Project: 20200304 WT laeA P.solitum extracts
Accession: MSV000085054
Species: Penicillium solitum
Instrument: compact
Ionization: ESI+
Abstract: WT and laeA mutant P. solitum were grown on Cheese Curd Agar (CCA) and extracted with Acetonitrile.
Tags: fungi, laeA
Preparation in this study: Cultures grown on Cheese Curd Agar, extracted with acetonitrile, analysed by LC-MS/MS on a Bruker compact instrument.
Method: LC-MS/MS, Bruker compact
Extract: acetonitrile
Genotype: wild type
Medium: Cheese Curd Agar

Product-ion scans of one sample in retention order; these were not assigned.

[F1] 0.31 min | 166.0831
mass         Int. %
166.0862     100
144.1060     12
138.1312     7
137.1027     14
135.0874     9
134.0798     17
133.0183     36
128.9386     10
123.1159     12
122.0927     12
122.0600     10
121.0888     9
120.0786     21
110.0805     14
104.0575     24
103.0532     11
98.0896      6
95.0501      14

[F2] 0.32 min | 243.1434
mass         Int. %
240.1530     16
239.1481     27
235.1423     18
233.1474     15
232.1408     20
217.1254     14
215.1148     51
207.1273     23
175.0602     33
173.0932     31
166.0636     16
144.1020     34
142.1074     15
129.0510     14
127.0966     16
127.0852     14
116.0698     48
110.0722     100

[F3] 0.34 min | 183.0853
mass         Int. %
160.9734     7
141.9649     11
139.9316     7
130.9854     8
128.9377     29
122.0712     9
118.9453     20
117.9534     7
116.9719     9
115.9791     14
114.9641     13
113.9631     72
107.0485     17
104.1069     71
100.9326     8
98.9681      20
97.9682      100
95.0500      16

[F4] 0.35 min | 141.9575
mass         Int. %
128.9450     7
128.0669     19
126.9407     6
118.9404     8
114.0925     3
114.0560     6
102.0563     100
101.0573     5
100.1092     7
100.0779     14
99.0993      6
99.0446      9
98.9818      7
98.9636      4
98.0982      59
98.0613      9
96.0775      6
95.0816      5

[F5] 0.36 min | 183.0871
mass         Int. %
137.9621     10
131.9746     10
128.9463     6
127.9781     10
126.9691     23
119.0488     8
118.9458     27
116.9717     17
115.9746     12
113.9626     27
109.0631     9
104.1075     16
102.1010     8
100.9325     22
98.9826      7
97.9690      100
96.9725      8
95.0504      20

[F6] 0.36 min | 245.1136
mass         Int. %
202.9155     11
174.0620     12
162.9011     13
162.1016     10
158.9625     10
146.0758     12
142.9514     10
129.0635     13
125.0753     10
116.0732     29
115.0541     9
114.0705     12
111.0691     11
110.0712     100
104.1085     10
102.0526     11
98.9817      12
95.0584      21

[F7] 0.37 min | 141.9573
mass         Int. %
128.0692     23
126.9732     7
118.9389     12
116.9498     10
115.0493     8
113.9720     20
102.0542     100
102.0105     9
101.0441     19
100.9467     8
100.0770     18
100.0364     10
99.0469      20
98.9825      9
98.0978      73
97.9762      6
95.9634      12

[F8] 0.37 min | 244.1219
mass         Int. %
239.1531     5
235.1185     16
232.1395     9
227.1064     5
217.1215     5
208.1314     8
207.1203     12
186.1034     5
169.1366     7
166.0597     15
162.1006     11
156.0730     7
138.0657     7
129.0577     5
116.0707     51
111.0740     11
110.0714     100
98.0595      5

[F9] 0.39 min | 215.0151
mass         Int. %
213.1216     8
187.1452     10
176.1224     9
175.1192     100
172.9545     11
158.0911     13
157.1071     10
149.9381     29
142.1002     10
140.9964     10
137.9629     9
133.9273     23
131.9284     80
130.0941     13
128.9507     10
116.0693     37
115.0897     8
110.0726     27

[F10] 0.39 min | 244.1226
mass         Int. %
239.1533     70
235.1213     22
232.1392     27
227.1064     19
215.1140     72
197.1313     19
185.1051     35
175.1154     11
173.0930     24
172.1057     11
169.1348     22
156.0678     24
127.0854     27
116.0716     57
115.0880     43
112.0870     12
110.0713     100
98.0599      12

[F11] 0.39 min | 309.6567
mass         Int. %
278.1544     19
258.1361     13
240.1356     56
231.0561     14
222.1224     20
210.1545     14
198.1214     15
182.0855     15
182.0439     19
179.0423     15
175.1187     22
156.1076     18
149.9404     12
136.0793     19
136.0378     25
130.0487     43
129.1022     100
102.0560     41

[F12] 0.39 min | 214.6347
mass         Int. %
176.1204     14
175.1181     58
158.0954     8
149.9385     26
142.0972     18
140.9951     9
133.9232     24
132.9279     8
131.9285     100
130.0964     24
128.0686     10
127.0837     8
116.0694     51
114.1038     7
114.0556     7
112.0877     8
110.0706     25
96.9591      7
